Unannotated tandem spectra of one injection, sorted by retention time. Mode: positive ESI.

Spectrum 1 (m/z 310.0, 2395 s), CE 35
mz,intensity
281.9,100
246.0,76
267.8,62
244.0,28
203.9,27
247.0,21
245.0,21
176.9,20
201.9,14
282.9,14
280.9,11
210.9,8
208.9,8
239.8,8
268.9,7
210.1,6
266.9,5
174.8,5
209.9,5
208.1,5
180.0,4
244.5,3

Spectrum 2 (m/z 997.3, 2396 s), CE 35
mz,intensity
565.1,100
403.1,24
385.0,19
566.1,16
404.0,4
386.1,4
367.1,1

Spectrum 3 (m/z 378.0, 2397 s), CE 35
mz,intensity
309.9,100
309.0,15
310.9,12
307.9,5

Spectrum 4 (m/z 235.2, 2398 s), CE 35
mz,intensity
85.9,100
86.9,6

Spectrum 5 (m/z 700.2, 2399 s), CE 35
mz,intensity
485.0,100
520.8,51
502.9,48
381.1,46
297.0,39
339.1,39
315.0,28
466.9,22
486.0,21
363.0,11
422.9,10
382.1,10
273.1,8
611.0,7
586.8,7
364.1,6
503.9,6
340.1,6
521.6,6
298.0,6
520.0,5
467.7,5

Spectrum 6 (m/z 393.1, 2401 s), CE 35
mz,intensity
349.1,100
350.1,20
307.0,7
271.0,3
331.1,3
330.9,2

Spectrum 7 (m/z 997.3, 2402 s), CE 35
mz,intensity
565.1,100
403.0,31
385.0,21
566.0,20
386.1,4
404.0,4
841.2,2
367.1,2
864.2,2
864.4,2
864.6,2
970.0,2
921.8,1
976.6,1
865.3,1
853.1,1
842.3,1
841.5,1

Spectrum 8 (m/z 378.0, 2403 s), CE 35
mz,intensity
309.9,100
308.9,13
310.9,12
307.9,5
360.0,3
175.0,1

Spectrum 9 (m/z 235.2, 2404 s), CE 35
mz,intensity
85.9,100
87.0,7
194.9,1

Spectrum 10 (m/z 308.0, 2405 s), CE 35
mz,intensity
279.9,100
243.9,79
265.8,58
201.9,36
245.0,25
174.9,15
281.0,13
208.9,9
177.0,9
208.0,7
180.0,6
266.8,5
237.9,5
290.0,4
289.8,3
222.9,3
267.9,2
215.9,2
203.0,2
240.2,2
202.7,2
267.1,2

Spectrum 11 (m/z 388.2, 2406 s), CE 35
mz,intensity
334.9,100
231.0,70
213.0,29
248.8,20
352.8,19
126.9,17
335.9,16
189.0,11
266.0,8
316.9,7
232.0,6
214.0,4
247.9,4
213.8,4
144.9,3
200.9,3
249.9,3
230.0,2
201.2,2
353.8,2
127.9,2
274.9,2

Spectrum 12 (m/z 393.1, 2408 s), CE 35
mz,intensity
349.0,100
350.0,18
307.0,5
271.0,4
331.0,2
308.1,1
330.8,1

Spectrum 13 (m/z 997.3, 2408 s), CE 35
mz,intensity
565.1,100
403.1,31
385.0,24
566.1,20
386.1,5
404.0,5
864.5,2
842.1,2
840.9,1
841.3,1
842.3,1
948.2,1

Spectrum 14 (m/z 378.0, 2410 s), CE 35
mz,intensity
309.9,100
308.8,14
310.9,12
360.1,11
307.9,4
175.0,3
332.1,1
361.1,1

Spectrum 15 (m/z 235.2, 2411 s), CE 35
mz,intensity
85.9,100
87.0,6
194.9,3

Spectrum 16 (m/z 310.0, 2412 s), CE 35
mz,intensity
281.9,100
246.0,66
267.9,58
244.0,30
247.0,20
203.9,18
176.9,16
245.1,16
244.9,16
177.1,15
201.9,15
283.0,10
282.7,8
281.0,7
209.0,6
209.3,6
266.8,6
210.0,5
208.0,5
268.9,4
176.0,4
145.9,4

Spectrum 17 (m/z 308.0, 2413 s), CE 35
mz,intensity
279.9,100
244.0,96
265.9,58
201.9,37
244.9,23
174.9,13
176.9,12
280.8,10
209.0,10
208.0,9
266.9,7
179.9,6
215.9,4
267.9,4
202.9,3
245.9,3
237.9,2
281.8,2
289.8,2
288.3,2
239.9,2
210.0,2

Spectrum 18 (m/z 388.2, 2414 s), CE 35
mz,intensity
335.0,100
230.9,63
213.0,36
248.8,28
352.8,21
126.9,18
335.9,15
317.0,15
367.1,11
266.0,9
189.0,9
367.3,9
247.9,8
213.9,6
231.9,5
370.0,5
317.9,4
248.2,4
201.0,4
346.1,4
369.1,4
145.0,3

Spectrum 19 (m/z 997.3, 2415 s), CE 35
mz,intensity
565.1,100
403.0,29
385.1,27
566.0,18
386.0,6
404.1,5
981.2,3
842.6,2
842.2,2
841.7,2
977.2,2
686.9,2
840.9,2
977.8,2
864.6,2
802.9,1
840.6,1
773.2,1
367.0,1
864.2,1
301.0,1
933.4,1

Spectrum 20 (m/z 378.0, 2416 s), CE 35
mz,intensity
309.9,100
308.9,15
310.9,12
360.0,8
307.9,4
175.0,3
361.1,1
332.1,1

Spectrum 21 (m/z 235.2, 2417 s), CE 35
mz,intensity
85.9,100
87.0,7
194.9,1

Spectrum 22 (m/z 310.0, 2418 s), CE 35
mz,intensity
281.9,100
267.9,76
245.9,64
244.0,42
203.8,28
244.9,24
177.0,23
246.9,22
282.9,15
201.9,14
280.9,13
209.0,8
266.9,7
268.8,6
202.8,6
208.9,6
207.9,6
211.0,6
210.0,5
174.9,4
178.0,4
146.0,4

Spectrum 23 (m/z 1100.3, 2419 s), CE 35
mz,intensity
665.2,100
1043.4,38
1083.6,30
647.3,28
485.1,23
1055.2,15
667.9,14
607.2,14
892.2,10
632.3,9
486.0,8
339.0,8
920.1,8
1056.3,8
486.2,8
891.2,7
988.4,6
874.3,6
514.1,5
777.1,5
505.8,5
504.2,5

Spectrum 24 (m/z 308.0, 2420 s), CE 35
mz,intensity
279.9,100
243.9,99
265.8,71
201.9,34
245.0,26
176.9,14
174.9,12
208.0,11
209.0,9
280.9,9
180.0,9
280.7,8
266.8,6
202.9,5
237.9,4
245.9,3
281.9,3
216.0,2
222.7,2
222.9,2
289.9,2
260.9,1

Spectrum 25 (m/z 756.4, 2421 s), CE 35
mz,intensity
580.2,100
581.2,28
332.2,16
536.2,10
712.2,4
333.2,4
537.2,3
738.2,3
314.2,2
553.6,2
713.2,2
562.2,2
736.2,1
486.1,1
736.8,1
736.9,1
296.2,1
508.2,1
553.3,1
600.9,1
638.8,1
553.1,1

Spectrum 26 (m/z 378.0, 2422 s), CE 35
mz,intensity
309.9,100
310.9,13
309.0,12
308.8,12
360.0,4
307.9,3
175.0,2
361.1,1

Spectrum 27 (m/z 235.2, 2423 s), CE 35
mz,intensity
85.9,100
87.0,6
194.9,1
215.5,1

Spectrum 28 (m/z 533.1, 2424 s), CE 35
mz,intensity
285.1,100
286.1,17
387.1,2

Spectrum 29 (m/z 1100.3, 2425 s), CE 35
mz,intensity
665.2,100
647.2,29
1043.3,26
1083.4,23
1083.7,22
485.2,17
506.0,17
667.9,15
646.9,10
1055.2,10
607.0,8
607.3,7
486.1,7
1081.2,7
339.1,7
504.2,7
632.3,7
469.9,7
668.2,6
892.3,6
505.7,6
1056.0,6

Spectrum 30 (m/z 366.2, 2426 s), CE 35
mz,intensity
312.9,100
330.9,73
295.1,64
269.1,31
209.0,18
314.0,17
248.9,16
230.9,14
296.1,13
331.8,13
270.1,5
266.1,4
151.1,4
265.9,4
227.0,4
127.0,3
248.1,3
247.9,3
191.0,3
313.6,3
144.8,3
190.8,3

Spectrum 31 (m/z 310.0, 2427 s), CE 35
mz,intensity
281.9,100
267.8,72
245.9,68
244.0,35
203.8,26
246.9,18
176.9,17
245.0,17
201.9,17
281.0,15
282.9,14
202.9,9
209.0,9
211.0,8
266.8,8
268.7,7
210.0,6
208.1,6
269.0,6
239.9,5
179.9,5
174.9,5

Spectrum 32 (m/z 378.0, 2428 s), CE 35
mz,intensity
309.9,100
308.9,14
310.9,12
307.9,4
289.1,1
289.3,1

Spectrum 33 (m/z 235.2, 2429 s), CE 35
mz,intensity
85.9,100
87.0,6
194.9,1

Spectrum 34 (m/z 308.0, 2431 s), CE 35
mz,intensity
279.9,100
244.0,84
265.9,62
201.9,32
245.0,27
209.0,11
280.9,10
174.9,10
177.0,8
266.8,7
208.0,7
179.9,4
202.8,4
237.8,4
222.9,3
215.9,3
246.0,2
285.0,2
215.8,2
281.7,2
281.9,1
245.6,1

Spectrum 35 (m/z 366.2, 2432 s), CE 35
mz,intensity
312.9,100
330.9,86
295.1,69
269.0,32
248.9,22
314.0,16
230.9,16
209.0,13
331.8,11
332.0,11
296.1,11
265.9,7
270.0,6
330.0,4
126.9,4
247.9,3
210.1,3
227.0,3
191.0,3
227.2,3
349.0,3
126.7,3

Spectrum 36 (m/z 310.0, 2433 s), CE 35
mz,intensity
281.9,100
246.0,64
267.8,52
244.0,32
245.0,21
203.9,21
176.9,17
247.0,17
281.0,16
201.9,13
283.0,10
282.8,9
266.8,8
209.0,7
210.9,7
268.9,7
209.9,6
180.0,6
207.9,6
239.9,5
174.9,4
202.9,4

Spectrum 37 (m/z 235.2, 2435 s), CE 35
mz,intensity
86.0,100
87.0,6

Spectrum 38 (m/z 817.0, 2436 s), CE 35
mz,intensity
439.9,100
437.9,36
441.8,32
533.9,16
440.9,15
345.9,15
347.8,7
619.1,7
438.9,7
242.0,7
344.0,7
457.4,6
442.9,5
443.9,5
621.0,5
244.1,5
536.0,5
243.9,5
455.6,4
531.9,4
459.5,4
655.0,4

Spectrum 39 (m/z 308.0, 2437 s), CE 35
mz,intensity
279.9,100
244.0,84
265.8,64
201.9,39
245.0,26
175.0,13
176.9,10
281.0,10
208.0,10
209.0,9
266.9,7
180.0,4
202.9,4
246.0,4
237.9,3
261.1,2
222.9,2
215.8,2
216.0,2
281.9,2
239.9,2
175.8,2

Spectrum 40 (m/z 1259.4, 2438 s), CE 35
mz,intensity
432.9,100
1242.8,63
1207.1,51
611.1,45
773.0,33
575.0,28
592.9,28
1123.5,27
664.9,25
1221.0,23
593.2,22
1138.8,22
1223.0,21
772.7,21
425.3,20
629.2,20
1063.8,20
755.2,19
1201.9,19
791.0,18
495.0,18
594.9,18

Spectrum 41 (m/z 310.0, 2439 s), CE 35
mz,intensity
281.9,100
246.0,73
267.8,61
244.0,29
245.0,26
176.9,20
246.9,20
203.9,17
201.8,12
266.8,12
280.9,12
283.0,10
209.0,10
281.1,9
208.0,7
174.9,6
210.1,6
248.0,6
246.5,5
224.9,5
268.8,5
239.9,5

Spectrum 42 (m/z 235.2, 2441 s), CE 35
mz,intensity
86.0,100
87.0,6
194.8,2

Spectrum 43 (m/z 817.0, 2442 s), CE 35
mz,intensity
439.9,100
437.9,52
441.8,46
345.9,20
440.8,16
441.1,14
534.0,11
347.9,9
457.4,9
344.0,8
439.0,8
242.0,8
535.9,8
443.8,7
442.9,6
459.4,6
531.9,5
786.5,5
619.0,5
457.6,5
797.4,5
620.0,5

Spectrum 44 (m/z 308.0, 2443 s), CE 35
mz,intensity
244.0,100
279.9,99
265.9,63
245.0,30
201.9,29
175.0,14
281.0,13
177.0,11
209.1,10
208.0,9
266.9,8
180.0,4
215.9,4
222.9,4
202.9,3
237.9,3
246.0,3
239.9,2
237.6,2
210.0,2
267.8,2
290.1,1

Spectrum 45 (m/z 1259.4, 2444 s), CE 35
mz,intensity
433.0,100
611.0,41
592.9,31
772.9,30
575.2,27
1220.9,23
791.1,22
737.1,21
471.0,19
790.9,17
677.2,16
665.0,15
628.7,15
755.0,14
432.5,14
736.9,13
810.9,13
629.1,13
719.2,13
1230.7,12
1242.6,12
634.8,12

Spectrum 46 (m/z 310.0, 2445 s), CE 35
mz,intensity
281.9,100
246.0,66
267.9,62
244.0,36
203.8,26
245.0,22
177.0,22
246.9,18
280.9,15
201.9,14
282.8,11
209.0,10
210.0,10
268.9,9
202.8,8
208.0,8
266.9,8
174.9,6
224.9,5
211.0,5
265.8,4
179.9,3

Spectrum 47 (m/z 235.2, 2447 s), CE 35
mz,intensity
85.9,100
87.0,7

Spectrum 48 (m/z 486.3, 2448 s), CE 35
mz,intensity
338.8,100
320.7,78
162.9,20
468.6,12
443.9,11
468.8,9
144.8,8
339.8,8
321.9,8
321.7,7
292.8,7
468.3,5
302.8,5
293.1,5
357.0,5
357.3,5
450.6,5
467.9,4
356.0,3
159.0,3
444.7,3
469.4,3

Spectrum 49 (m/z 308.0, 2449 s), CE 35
mz,intensity
279.9,100
243.9,98
265.9,85
201.9,36
245.0,30
176.9,15
175.0,12
208.0,12
209.0,11
281.0,10
266.8,8
179.9,7
286.3,5
287.3,5
245.9,4
237.8,4
202.9,3
261.1,3
216.1,3
238.0,3
287.8,2
285.9,2

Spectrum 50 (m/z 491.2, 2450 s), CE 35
mz,intensity
315.2,100
316.1,14
257.1,3
361.0,2
401.0,1
314.1,1

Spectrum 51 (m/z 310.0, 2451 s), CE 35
mz,intensity
281.9,100
246.0,70
267.9,62
243.9,30
203.9,22
245.0,17
246.9,15
201.9,15
176.9,14
280.9,13
209.0,11
282.9,10
266.8,9
208.0,9
268.9,6
174.9,5
209.9,5
210.1,4
202.9,4
211.0,4
288.5,4
288.1,4

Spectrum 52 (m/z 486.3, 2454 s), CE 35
mz,intensity
338.7,100
320.7,65
162.8,14
468.6,11
145.0,8
302.9,6
292.9,6
302.7,6
292.6,5
339.8,5
443.9,4
356.0,4
468.0,3
158.9,3
321.7,3
176.8,3
450.6,3
322.0,2
309.9,2
284.7,2
285.0,1
357.1,1

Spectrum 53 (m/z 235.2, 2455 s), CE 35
mz,intensity
85.9,100
87.0,7
194.9,2

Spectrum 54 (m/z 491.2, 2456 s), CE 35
mz,intensity
315.0,100
316.1,13
257.1,3
361.0,2
360.8,2
473.2,2
403.9,1
402.4,1
401.9,1

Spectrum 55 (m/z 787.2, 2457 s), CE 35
mz,intensity
624.8,100
287.0,17
338.9,12
626.0,9
625.8,7
329.0,4
321.1,4
768.9,3
754.2,3
769.1,3
767.8,2
767.0,2
766.8,2
483.7,2
613.1,2
742.4,2
751.2,2
748.7,2
692.7,2
755.1,1
666.2,1
770.2,1

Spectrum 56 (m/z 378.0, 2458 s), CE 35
mz,intensity
309.9,100
310.9,13
308.9,12
308.0,4

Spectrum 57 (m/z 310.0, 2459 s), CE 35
mz,intensity
281.9,100
245.9,63
267.8,63
243.9,32
203.9,24
245.0,21
246.9,18
176.9,17
201.9,15
280.9,14
283.0,9
266.9,8
209.0,8
174.8,7
209.9,6
208.0,6
268.8,5
211.0,5
224.9,4
202.9,4
180.0,4
239.9,4

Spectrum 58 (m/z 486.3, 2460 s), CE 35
mz,intensity
338.8,100
320.8,64
162.9,17
443.9,15
468.7,9
468.3,8
302.8,8
292.8,6
144.9,6
158.9,4
339.8,4
467.9,3
461.3,3
321.9,3
446.0,3
450.5,3
469.2,3
389.1,3
444.8,2
469.4,2
356.0,2
450.7,2

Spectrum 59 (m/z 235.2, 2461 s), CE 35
mz,intensity
86.0,100
86.9,5
194.9,1

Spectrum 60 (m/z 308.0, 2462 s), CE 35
mz,intensity
280.0,100
243.9,88
265.8,66
201.9,31
245.0,23
174.8,13
281.0,12
209.0,12
207.9,8
177.0,7
266.7,5
180.0,5
176.7,4
286.6,4
238.0,4
222.9,3
237.8,3
202.9,3
286.3,3
215.9,3
216.1,3
210.0,2

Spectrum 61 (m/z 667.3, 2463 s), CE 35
mz,intensity
635.1,100
636.1,34
510.0,18
452.2,14
617.0,10
648.0,7
453.2,6
511.0,6
496.0,6
495.8,5
511.2,5
478.0,5
649.1,4
591.2,3
648.9,3
591.0,3
618.1,3
599.1,3
631.1,2
479.0,2
617.8,2
575.0,2

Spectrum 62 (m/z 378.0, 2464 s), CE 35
mz,intensity
309.9,100
308.9,16
310.9,14
307.8,4

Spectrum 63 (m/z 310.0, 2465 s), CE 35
mz,intensity
281.9,100
246.0,56
267.9,55
244.0,25
203.9,23
245.0,21
177.0,17
280.9,16
247.0,15
282.9,12
201.9,11
209.0,8
268.9,8
208.0,6
210.0,5
266.9,4
210.9,4
202.9,4
174.8,3
266.6,3
239.8,3
224.8,3

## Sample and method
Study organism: Lotus japonicus
Mass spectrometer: LTQ-FT (Thermo Fisher Scientific)
Run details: organism: Lotus japonicus; ecotype: MG-20; tissue: leaf
Dataset: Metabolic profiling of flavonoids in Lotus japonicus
